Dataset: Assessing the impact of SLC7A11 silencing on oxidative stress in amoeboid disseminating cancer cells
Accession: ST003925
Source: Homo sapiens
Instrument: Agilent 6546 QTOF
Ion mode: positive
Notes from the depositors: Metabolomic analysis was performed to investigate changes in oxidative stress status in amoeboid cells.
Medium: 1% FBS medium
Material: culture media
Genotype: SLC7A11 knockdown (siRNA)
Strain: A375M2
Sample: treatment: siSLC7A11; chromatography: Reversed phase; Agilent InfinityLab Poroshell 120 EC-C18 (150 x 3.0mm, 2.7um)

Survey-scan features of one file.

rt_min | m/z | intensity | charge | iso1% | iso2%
14.89 | 240.229 | 1.2e4 | - | - | -
14.89 | 323.262 | 7.0e3 | - | - | -
14.93 | 318.296 | 1.6e4 | - | - | -
14.93 | 340.277 | 1.1e4 | - | - | -
14.93 | 353.224 | 6.5e3 | - | - | -
14.94 | 627.643 | 9.8e3 | - | - | -
14.96 | 539.146 | 2.0e4 | 1 | 32 | -
14.96 | 565.180 | 5.6e3 | - | - | -
14.99 | 453.180 | 8.0e3 | - | - | -
14.99 | 384.303 | 6.1e3 | - | - | -
15.01 | 362.322 | 5.6e3 | - | - | -
15.04 | 335.101 | 1.0e4 | - | - | -
15.04 | 365.188 | 5.6e3 | - | - | -
15.06 | 298.866 | 5.6e3 | - | - | -
15.11 | 249.217 | 2.2e4 | 1 | 26 | -
15.11 | 365.272 | 2.1e4 | 1 | 35 | -
15.11 | 505.327 | 2.0e4 | 1 | 32 | -
15.11 | 399.193 | 1.7e4 | 1 | 29 | -
15.11 | 343.291 | 1.2e4 | - | - | -
15.11 | 240.229 | 1.1e4 | - | - | -
15.11 | 102.924 | 6.1e3 | - | - | -
15.14 | 293.168 | 5.8e3 | - | - | -
15.16 | 353.225 | 1.3e4 | - | - | -
15.18 | 523.173 | 3.3e4 | - | - | -
15.19 | 583.247 | 8.3e3 | - | - | -
15.24 | 451.223 | 7.2e3 | - | - | -
15.26 | 353.384 | 6.4e3 | - | - | -
15.31 | 250.174 | 1.3e4 | - | - | -
15.33 | 397.178 | 1.3e4 | 1 | 26 | -
15.33 | 466.235 | 1.0e4 | - | - | -
15.34 | 773.264 | 9.4e3 | - | - | -
15.34 | 471.214 | 8.4e3 | - | - | -
15.36 | 485.227 | 5.7e3 | - | - | -
15.38 | 214.915 | 2.6e4 | - | - | -
15.38 | 441.203 | 9.8e3 | - | - | -
15.41 | 261.221 | 2.1e4 | - | - | -
15.41 | 353.225 | 6.5e3 | - | - | -
15.43 | 261.126 | 5.8e3 | - | - | -
15.44 | 332.328 | 5.6e3 | - | - | -
15.46 | 301.071 | 1.1e4 | - | - | -
15.46 | 700.121 | 6.4e3 | - | - | -
15.46 | 458.340 | 5.9e3 | - | - | -
15.48 | 614.173 | 1.4e4 | 1 | 45 | -
15.48 | 320.200 | 9.4e3 | - | - | -
15.48 | 1253.310 | 6.2e3 | 1 | 94 | 53
15.49 | 638.150 | 2.3e4 | 1 | 37 | -
15.49 | 1231.329 | 5.9e3 | 1 | 68 | -
15.51 | 435.149 | 2.6e4 | 1 | 29 | -
15.53 | 426.158 | 8.5e3 | - | - | -
15.63 | 664.193 | 3.8e4 | 1 | 43 | 19
15.63 | 214.250 | 2.4e4 | 1 | 19 | -
15.64 | 1162.618 | 9.1e3 | 1 | 67 | 35
15.68 | 472.297 | 3.9e4 | 1 | 31 | -
15.68 | 453.071 | 3.2e4 | 1 | 27 | -
15.68 | 414.295 | 1.6e4 | 1 | 31 | -
15.68 | 367.132 | 8.0e3 | - | - | -
15.68 | 494.278 | 7.0e3 | 1 | 47 | -
15.68 | 274.095 | 6.7e3 | - | - | -
15.68 | 475.319 | 6.0e3 | - | - | -
15.68 | 488.263 | 5.6e3 | - | - | -
15.69 | 432.305 | 1.3e4 | 1 | 34 | -
15.71 | 230.245 | 2.3e4 | 1 | 18 | -
15.74 | 381.183 | 2.4e4 | 1 | 23 | -
15.74 | 628.337 | 6.1e3 | - | - | -
15.76 | 649.625 | 8.3e3 | 1 | 42 | -
15.79 | 228.265 | 9.3e3 | - | - | -
15.79 | 387.317 | 8.0e3 | - | - | -
15.79 | 387.136 | 6.8e3 | - | - | -
15.79 | 295.087 | 6.3e3 | - | - | -
15.81 | 228.240 | 1.3e4 | - | - | -
15.83 | 207.029 | 6.0e3 | - | - | -
15.84 | 236.897 | 9.8e3 | - | - | -
15.84 | 555.381 | 8.2e3 | - | - | -
15.86 | 435.229 | 1.0e4 | 1 | 28 | -
15.89 | 611.239 | 2.1e4 | 1 | 45 | -
15.89 | 409.174 | 6.6e3 | - | - | -
15.91 | 773.265 | 7.0e3 | - | - | -
15.93 | 467.153 | 2.8e4 | 1 | 29 | -
15.96 | 555.369 | 5.5e3 | - | - | -
15.98 | 272.255 | 2.9e4 | 1 | 25 | -
15.98 | 294.237 | 2.0e4 | - | - | -
15.98 | 102.090 | 9.8e3 | - | - | -
15.99 | 158.152 | 3.8e4 | 1 | 10 | -
15.99 | 342.369 | 6.7e3 | - | - | -
16.01 | 563.370 | 1.3e4 | 1 | 33 | -
16.01 | 402.317 | 6.8e3 | - | - | -
16.01 | 389.178 | 6.3e3 | - | - | -
16.03 | 341.385 | 1.4e4 | - | - | -
16.03 | 363.294 | 7.3e3 | - | - | -
16.04 | 296.180 | 6.3e3 | - | - | -
16.06 | 273.106 | 2.4e4 | 1 | 20 | -
16.06 | 472.298 | 7.5e3 | 1 | 50 | -
16.08 | 247.127 | 3.1e4 | 1 | 15 | -
16.09 | 326.374 | 1.9e4 | 1 | 23 | -
16.11 | 278.253 | 5.7e3 | - | - | -
16.18 | 664.193 | 1.0e4 | - | - | -
16.18 | 789.239 | 7.2e3 | - | - | -
16.21 | 277.249 | 2.2e4 | - | - | -
16.21 | 538.247 | 9.8e3 | 1 | 29 | -
16.21 | 1052.797 | 7.5e3 | - | - | -
16.23 | 265.101 | 1.8e4 | - | - | -
16.24 | 412.348 | 6.3e3 | - | - | -
16.26 | 271.185 | 1.2e4 | - | - | -
16.26 | 455.220 | 1.2e4 | 1 | 26 | -
16.26 | 486.161 | 8.3e3 | - | - | -
16.26 | 342.369 | 7.3e3 | - | - | -
16.28 | 773.266 | 3.6e4 | 1 | 39 | 12
16.31 | 353.225 | 1.0e4 | 1 | 32 | -
16.31 | 220.932 | 6.2e3 | - | - | -
16.34 | 340.353 | 7.5e3 | - | - | -
16.36 | 265.102 | 1.8e4 | 1 | 19 | -
16.36 | 329.312 | 1.1e4 | 1 | 28 | -
16.36 | 268.261 | 6.8e3 | - | - | -
16.38 | 351.294 | 6.1e3 | - | - | -
16.39 | 309.127 | 3.3e4 | 1 | 14 | -
16.39 | 339.151 | 1.8e4 | 1 | 23 | -
16.39 | 374.159 | 5.7e3 | - | - | -
16.41 | 277.176 | 1.5e4 | 1 | 25 | -
16.41 | 262.141 | 8.7e3 | - | - | -
16.41 | 627.645 | 7.0e3 | - | - | -
16.44 | 253.261 | 3.8e4 | 1 | 19 | -
16.46 | 555.379 | 9.2e3 | - | - | -
16.48 | 337.122 | 2.6e4 | 1 | 19 | -
16.58 | 309.127 | 2.6e4 | - | - | -
16.58 | 419.236 | 1.4e4 | 1 | 21 | -
16.59 | 409.142 | 7.7e3 | - | - | -
16.59 | 489.298 | 6.8e3 | - | - | -
16.61 | 342.369 | 1.0e4 | 1 | 31 | -
16.63 | 555.389 | 8.9e3 | - | - | -
16.64 | 769.296 | 2.6e4 | 1 | 49 | 14
16.64 | 340.354 | 1.3e4 | 1 | 30 | -
16.64 | 785.269 | 6.5e3 | 1 | 51 | -
16.66 | 140.000 | 5.7e3 | - | - | -
16.69 | 447.121 | 7.3e3 | - | - | -
16.71 | 372.117 | 9.6e3 | 1 | 28 | -
16.74 | 299.180 | 8.0e3 | - | - | -
16.78 | 340.354 | 1.2e4 | - | - | -
16.79 | 619.193 | 9.2e3 | 1 | 31 | -
16.83 | 417.140 | 2.7e4 | 1 | 23 | -
16.83 | 419.155 | 2.1e4 | 1 | 23 | -
16.84 | 311.182 | 3.5e4 | 1 | 18 | -
16.84 | 355.146 | 3.5e4 | 1 | 22 | 7
16.84 | 255.120 | 2.7e4 | 1 | 15 | -
16.84 | 237.110 | 2.1e4 | 1 | 19 | -
16.84 | 209.115 | 1.9e4 | - | - | -
16.84 | 349.130 | 9.1e3 | - | - | -
16.84 | 293.066 | 6.6e3 | - | - | -
16.86 | 419.169 | 7.9e3 | - | - | -
16.88 | 403.195 | 1.3e4 | 1 | 40 | -
16.89 | 342.369 | 1.3e4 | 1 | 32 | -
16.89 | 917.596 | 6.6e3 | 1 | 66 | -
16.91 | 515.277 | 1.4e4 | 1 | 34 | -
16.94 | 369.185 | 2.3e4 | 1 | 25 | -
16.94 | 122.070 | 5.8e3 | - | - | -
16.96 | 340.353 | 1.6e4 | 1 | 29 | -
16.96 | 255.229 | 8.9e3 | - | - | -
16.99 | 277.175 | 7.6e3 | 1 | 32 | -
17.01 | 451.160 | 3.2e4 | 1 | 28 | 8
17.01 | 365.311 | 2.2e4 | 1 | 30 | -
17.01 | 343.328 | 7.8e3 | - | - | -
17.01 | 879.711 | 7.4e3 | 1 | 67 | -
17.01 | 773.268 | 7.1e3 | 1 | 33 | -
17.01 | 288.919 | 6.1e3 | - | - | -
17.03 | 393.305 | 1.4e4 | 1 | 30 | -
17.03 | 449.145 | 1.3e4 | 1 | 36 | -
17.03 | 371.323 | 1.1e4 | 1 | 29 | -
17.03 | 268.261 | 6.8e3 | - | - | -
17.04 | 456.195 | 6.5e3 | - | - | -
17.08 | 242.282 | 3.0e4 | 1 | 21 | -
17.08 | 306.316 | 8.5e3 | - | - | -
17.11 | 467.273 | 5.8e3 | - | - | -
17.13 | 258.277 | 1.7e4 | 1 | 26 | -
17.14 | 373.159 | 1.3e4 | 1 | 25 | -
17.14 | 555.374 | 1.3e4 | - | - | -
17.14 | 513.261 | 5.8e3 | - | - | -
17.16 | 319.055 | 1.6e4 | 1 | 18 | 17
17.18 | 540.399 | 6.7e3 | - | - | -
17.19 | 412.317 | 3.5e4 | 1 | 32 | 10
17.19 | 507.194 | 1.1e4 | 1 | 37 | -
17.23 | 256.297 | 9.1e3 | - | - | -
17.23 | 476.353 | 8.6e3 | 1 | 32 | -
17.23 | 256.261 | 8.4e3 | - | - | -
17.24 | 342.370 | 2.3e4 | 1 | 22 | -
17.26 | 951.590 | 2.7e4 | 1 | 62 | 25
17.26 | 967.581 | 9.2e3 | 1 | 71 | -
17.26 | 867.363 | 6.2e3 | 1 | 47 | -
17.28 | 400.338 | 2.4e4 | 1 | 22 | -
17.29 | 760.578 | 7.8e3 | - | - | -
17.31 | 391.326 | 1.5e4 | 1 | 23 | -
17.31 | 905.730 | 5.7e3 | 1 | 68 | -
17.33 | 617.243 | 2.2e4 | 1 | 37 | -
17.34 | 340.354 | 2.0e4 | 1 | 36 | -
17.36 | 555.383 | 1.2e4 | - | - | -
17.38 | 555.365 | 1.5e4 | - | - | -
17.38 | 329.132 | 1.1e4 | - | - | -
17.41 | 395.164 | 1.7e4 | 1 | 25 | -
17.43 | 393.148 | 6.8e3 | - | - | -
17.44 | 339.117 | 2.4e4 | 1 | 19 | 12
17.44 | 241.141 | 1.1e4 | 1 | 21 | -
17.44 | 476.354 | 9.8e3 | 1 | 35 | -
